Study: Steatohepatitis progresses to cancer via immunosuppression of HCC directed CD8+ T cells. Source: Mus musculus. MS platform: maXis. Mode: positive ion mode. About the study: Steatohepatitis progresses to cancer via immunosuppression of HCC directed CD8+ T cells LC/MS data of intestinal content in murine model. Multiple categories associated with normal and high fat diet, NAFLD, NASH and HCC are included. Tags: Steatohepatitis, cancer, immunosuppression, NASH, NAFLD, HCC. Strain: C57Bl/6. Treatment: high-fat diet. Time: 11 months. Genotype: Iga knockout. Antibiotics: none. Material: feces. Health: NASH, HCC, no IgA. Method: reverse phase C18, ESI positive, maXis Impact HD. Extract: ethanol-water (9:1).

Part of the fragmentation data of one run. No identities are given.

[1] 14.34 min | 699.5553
M/Z            intensity (%)
=============================
699.5558       100
184.0747       36
697.5441       21
347.2584       18
125.0002       8
633.4858       7
632.5463       5
640.5237       4
697.9877       4
634.4863       4
231.2102       4
261.2285       4
269.2160       4
696.5262       4
184.0522       3
480.3455       3
632.4330       3
332.2608       3
629.5123       3
660.4746       3
538.4750       3
203.1830       3
458.0533       3
155.1019       3
313.2754       3
639.5437       3
206.9678       3
565.4476       3

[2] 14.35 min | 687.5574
M/Z            intensity (%)
=============================
687.5571       100
685.5498       25
684.5557       8
101.0688       4
684.4563       4
324.1911       3
375.1878       3
83.0599        3
613.5106       3
407.3614       2
430.2513       2
407.3080       2
250.1840       2
291.1702       2
383.2301       2
645.4285       2
263.1673       2
414.3422       2
459.3418       2
683.5942       2
685.4354       2
275.1626       2
552.4797       2
585.4830       2
667.7809       2
679.2333       2
425.3907       2
217.0371       2

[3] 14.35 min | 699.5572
M/Z            intensity (%)
=============================
699.5576       100
184.0737       47
697.5361       20
185.0771       14
347.2536       12
636.1882       7
291.2130       6
537.4815       6
171.1165       5
634.4566       4
696.5214       4
685.9066       4
263.2332       4
121.1032       4
665.5473       4
654.5646       4
233.1570       3
269.1360       3
104.1041       3
388.2984       3
101.0731       3
227.1749       3
271.2697       3
348.2573       3
392.2864       3
603.5433       3
635.5587       3
127.0371       3

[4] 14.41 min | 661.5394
M/Z            intensity (%)
=============================
661.5409       100
658.5450       52
659.5516       20
659.4941       10
263.1631       10
657.5432       6
658.4694       5
647.5702       3
591.4869       3
644.5747       2
137.1309       2
421.3757       2
562.4615       2
248.1716       2
561.4509       2
621.6034       2
331.2263       2
140.1151       2
311.3011       2
352.2358       2
527.4819       2
599.4987       2
223.1166       2
509.4823       2
101.0721       2
280.2694       2
377.2597       2
380.7475       2

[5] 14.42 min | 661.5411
M/Z            intensity (%)
=============================
661.5397       100
658.5447       39
659.5473       20
659.5209       15
263.1647       12
657.5346       4
295.1725       4
421.3566       3
461.4025       3
307.2633       3
587.5020       3
264.1654       2
641.5527       2
659.6030       2
552.0582       2
324.2031       2
657.4387       2
658.4575       2
438.2793       2
352.2320       2
644.6070       2
101.0734       2
431.3867       2
505.3138       2
528.4761       2
659.3727       2
286.8614       2
352.2590       2

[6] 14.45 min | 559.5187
M/Z            intensity (%)
=============================
559.5208       100
499.4474       4
330.2215       3
556.5134       3
557.4525       3
556.5598       2
150.0404       2
300.2906       2
503.3375       2
528.4763       2
160.1112       2
298.2008       1
470.3247       1
556.4677       1
135.1178       1
513.5170       1

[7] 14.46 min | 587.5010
M/Z            intensity (%)
=============================
587.5045       100
585.4823       12
334.2400       5
448.3885       3
205.1990       3
323.3506       2
585.3974       2
123.1167       2
572.5137       2
381.7741       2
447.3723       2
171.1211       2
584.5038       2
487.4070       2
523.4528       2
185.1687       2
302.1723       2
391.8588       2
119.0866       2
263.2056       2
265.2194       2
135.1133       2
174.8327       2
153.1246       1
474.4070       1
478.4058       1
526.4716       1
544.4880       1

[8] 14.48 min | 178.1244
M/Z            intensity (%)
=============================
178.1249       100
148.0891       16
161.1052       10
162.0940       10
154.0987       9

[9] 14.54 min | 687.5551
M/Z            intensity (%)
=============================
687.5552       100
684.5581       9
685.5413       9
587.4662       3
447.3843       3
223.1343       3
547.4310       2
683.5692       2
263.1733       2
685.2446       2
264.1697       1
588.5123       1
383.9357       1
683.5334       1
487.4112       1
548.4355       1
334.2126       1
438.2769       1
580.7983       1
685.7281       1
326.3335       1
436.2409       1
685.6523       1
467.3057       1
265.1327       1
618.4949       1
669.4810       1
316.2859       1

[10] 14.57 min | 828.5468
M/Z            intensity (%)
=============================
828.5533       100
645.4838       49
769.4771       31
146.9798       19
646.4879       17
184.0737       13
770.4851       11
86.0941        10
623.5114       5
624.5151       5
825.6508       4
771.4846       4
623.4833       4
647.5002       3
803.5680       3
802.8852       3
572.2994       3
803.2063       3
185.0869       2
212.1424       2
442.2412       2
826.5449       2
633.4871       2
732.4755       2
621.5975       2
645.0518       2
768.4911       2
778.5356       2

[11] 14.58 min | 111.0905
M/Z            intensity (%)
=============================
111.0913       100
98.0086        7

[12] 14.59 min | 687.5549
M/Z            intensity (%)
=============================
687.5552       100
684.5657       10
685.5399       8
685.4352       3
587.4744       3
447.3777       2
264.1645       2
547.4473       2
685.4904       2
588.4724       1
263.1608       1
487.4111       1
467.3087       1
548.4301       1
375.2948       1
305.8501       1
455.4844       1
617.5149       1
621.4739       1
579.7503       1
667.4620       1
684.6304       1

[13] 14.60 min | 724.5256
M/Z            intensity (%)
=============================
361.2735       100
724.5303       85
666.4866       78
542.4913       67
364.2655       49
362.2845       30
543.4965       26
722.4755       26
585.5212       25
667.4832       22
583.5088       19
146.9831       18
184.0746       17
484.2808       16
658.5520       15
584.5104       14
85.1025        12
656.5248       12
97.0711        12
203.1783       12
133.0990       10
721.5703       10
132.0992       10
363.2812       10
659.5018       10
86.0936        9
564.5078       9
721.4815       9

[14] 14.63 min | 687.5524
M/Z            intensity (%)
=============================
687.5544       100
685.5550       11
684.5613       9
587.4674       3
685.4345       3
683.5554       3
547.4371       3
685.1580       2
487.4102       2
101.0723       2
223.1323       2
184.0733       1
263.1606       1
684.4967       1
447.3799       1
685.8168       1
186.1199       1
224.1403       1
383.2664       1
685.3869       1
241.1913       1
374.0736       1
613.5297       1
264.1659       1
378.3974       1
633.6775       1
684.1201       1
305.8551       1

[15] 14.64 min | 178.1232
M/Z            intensity (%)
=============================
178.1235       100
119.0462       12
91.0510        3
149.1261       3
120.0518       2
136.0710       2
162.1016       2
138.1107       2
105.0389       2

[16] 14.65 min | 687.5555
M/Z            intensity (%)
=============================
687.5547       100
685.5479       10
684.5711       9
685.4317       3
685.4734       2
307.2671       2
157.1027       2
683.5461       2
487.4250       2
587.4659       2
528.5034       2
184.0725       2
101.0692       2
323.2519       2
325.2245       1
448.3964       1
306.2154       1
267.0939       1
389.2452       1
544.3705       1
383.2545       1
391.2672       1
253.2222       1
263.1732       1
371.2431       1
487.3330       1
168.9915       1
381.2423       1

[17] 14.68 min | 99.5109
M/Z            intensity (%)
=============================
97.0094        100
88.0021        75
78.9965        44
86.9957        16
93.0014        15
98.0063        13
74.9089        6

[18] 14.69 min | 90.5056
M/Z            intensity (%)
=============================
88.0019        100
87.0025        49
77.9973        31
83.9962        9
78.9981        8
87.8877        7
82.9944        7

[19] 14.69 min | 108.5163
M/Z            intensity (%)
=============================
87.0025        100
96.0086        69
98.0121        50
97.0072        19
86.0024        16
77.9962        15
99.9472        14
82.9947        13
86.9129        9
77.0491        8
105.0124       8
79.9949        6
99.0141        6
85.9839        6
106.0054       6
98.9516        4

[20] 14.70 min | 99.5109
M/Z            intensity (%)
=============================
97.0086        100
98.0053        73
88.0030        64
87.0025        49
96.0096        23
74.9328        10
90.0092        8
92.9996        8
78.9961        7
89.0006        7
89.9492        5
84.9404        3

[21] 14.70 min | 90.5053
M/Z            intensity (%)
=============================
87.0026        100
88.0023        69
89.0011        20
77.9963        16
88.0203        15
78.9966        15
87.0862        4
87.0296        4
83.9945        4

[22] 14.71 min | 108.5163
M/Z            intensity (%)
=============================
87.0033        100
98.0119        71
96.0062        46
77.9972        14
82.9939        10
86.0055        9
86.0265        9
89.0105        8
95.0083        4
96.9979        4
101.0073       4
87.0999        3
83.0594        3

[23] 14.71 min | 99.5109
M/Z            intensity (%)
=============================
97.0073        100
88.0033        77
87.0023        71
98.0041        21
91.0072        16
88.9969        14
78.9962        14
77.9962        8
93.9999        8
96.0047        8
90.9441        6
74.9351        6
83.9295        6
96.0406        4

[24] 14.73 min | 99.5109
M/Z            intensity (%)
=============================
97.0080        100
87.0031        60
98.0067        35
96.0086        30
89.0007        30
88.0027        24
90.9405        12
88.1098        7
79.0169        6
74.9326        5
77.9955        5
88.0193        5

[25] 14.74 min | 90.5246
M/Z            intensity (%)
=============================
87.0023        100
88.0037        42
88.0212        19
79.0185        9
88.1019        4
77.9984        4
89.0021        3

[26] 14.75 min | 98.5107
M/Z            intensity (%)
=============================
96.0077        100
87.0029        94
97.0083        68
88.0027        38
77.9980        22
88.0208        16
91.0023        11
85.9947        6

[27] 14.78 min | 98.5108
M/Z            intensity (%)
=============================
87.0038        100
96.0077        67
97.0081        39
88.0020        36
78.9951        11
90.9458        8
88.9534        8
77.9968        7

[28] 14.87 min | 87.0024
M/Z            intensity (%)
=============================
84.0142        100
75.0078        64
87.0063        27
82.9782        13

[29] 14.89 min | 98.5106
M/Z            intensity (%)
=============================
87.0028        100
96.0079        71
77.9950        13
95.0094        7
86.0049        5
97.0095        5

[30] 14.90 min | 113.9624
M/Z            intensity (%)
=============================
113.9628       100
90.9458        20
100.9426       6
108.9572       4
91.0004        1
102.0477       1
89.0028        1
108.0074       1

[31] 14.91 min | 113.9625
M/Z            intensity (%)
=============================
113.9620       100
90.9462        34
100.9420       15
108.9583       5
99.0041        1
111.0150       1
100.0022       1

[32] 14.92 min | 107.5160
M/Z            intensity (%)
=============================
86.0044        100
93.0184        97
95.0103        80
84.0150        35
87.0030        31
77.0005        20
99.0102        15
96.0062        13

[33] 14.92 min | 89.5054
M/Z            intensity (%)
=============================
87.0024        100
77.9966        15
86.0050        7

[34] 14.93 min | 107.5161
M/Z            intensity (%)
=============================
84.0130        100
93.0199        87
86.0044        75
95.0104        47
105.0297       16
76.9997        15
104.0162       8
102.0269       8
94.0217        7
82.9773        6
96.0053        6

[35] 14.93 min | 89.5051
M/Z            intensity (%)
=============================
87.0025        100
86.0043        9
77.9974        9

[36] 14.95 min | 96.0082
M/Z            intensity (%)
=============================
87.0029        100
96.0081        36
77.9977        18
86.0065        5
90.9460        5
93.0190        4
94.0658        4

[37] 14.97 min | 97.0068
M/Z            intensity (%)
=============================
87.0030        100
86.0054        10
97.0079        8
77.9974        7
90.9462        7
82.9953        5
88.0046        4
95.0108        3

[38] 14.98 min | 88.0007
M/Z            intensity (%)
=============================
77.9977        100
86.0052        41
78.9954        20
88.0026        20
79.0134        14
77.0017        10
82.9403        10
81.9345        7

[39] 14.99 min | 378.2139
M/Z            intensity (%)
=============================
355.1928       100
337.1828       38
335.1662       31
353.1794       14
356.1991       13
339.1863       11
331.2231       10
138.9837       9
334.8275       8
294.9384       8
336.1627       8
168.8969       8
296.8765       7
271.9863       7
77.0355        7
139.0016       7
145.9688       7
202.1319       7
332.9381       7
172.8794       7
309.9094       7
325.9745       7
187.0074       6
231.8524       6
93.0683        6
104.9563       6
279.9011       6
345.3868       6

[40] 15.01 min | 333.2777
M/Z            intensity (%)
=============================
333.2801       100
331.2620       80
166.9831       73
240.9081       50
121.0988       49
331.2060       45
152.9649       42
182.9557       37
168.0434       35
230.8920       35
282.9232       35
149.0600       34
273.9051       34
153.0007       33
289.2541       33
187.0251       32
142.9861       31
236.8629       31
249.1051       31
146.0624       30
248.8587       26
311.9119       26
269.0808       25
299.0909       25
307.9356       25
147.9965       24
182.0220       24
188.0009       24

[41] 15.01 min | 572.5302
M/Z            intensity (%)
=============================
526.5068       100
543.5079       34
257.2513       24
285.2803       22
340.0322       17
527.0178       17
540.0131       16
246.8603       15
361.0178       15
176.9794       15
394.7077       15
541.4864       15
329.2025       15
223.0441       14
542.1007       14
146.9737       14
427.7365       13
532.0073       13
168.9791       12
381.8546       12
509.5203       12
450.4641       12
549.4789       12
490.9971       12
548.4939       12
524.1353       11
525.0516       11
551.1627       11

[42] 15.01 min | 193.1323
M/Z            intensity (%)
=============================
164.9838       100
148.9905       28
132.9609       24
90.9467        18
135.0474       18
131.0035       15
149.9866       15
168.9747       15
170.9695       14
98.9747        12
107.0500       11
168.9489       11
151.9780       11
171.9888       10
125.9620       10
165.9844       10
113.9631       9
142.9520       9
167.9759       9
173.9609       9
183.1498       9
162.9854       9
174.9816       9
146.9955       8
144.9583       8
187.9998       8
147.9986       8
172.9852       8

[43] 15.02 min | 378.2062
M/Z            intensity (%)
=============================
355.1877       100
335.1616       44
337.1690       38
356.1843       22
353.1802       11
376.1448       10
221.0563       10
303.0487       10
320.0957       10
333.0678       10
338.1780       10
111.9774       9
208.8736       9
146.9746       8
151.9885       8
331.2070       8
359.2047       8
177.9892       8
354.1899       8
230.1533       8
353.9784       8
122.9674       7
144.9710       7
146.9913       7
376.1869       7
107.0842       7
284.7946       7
329.9037       7
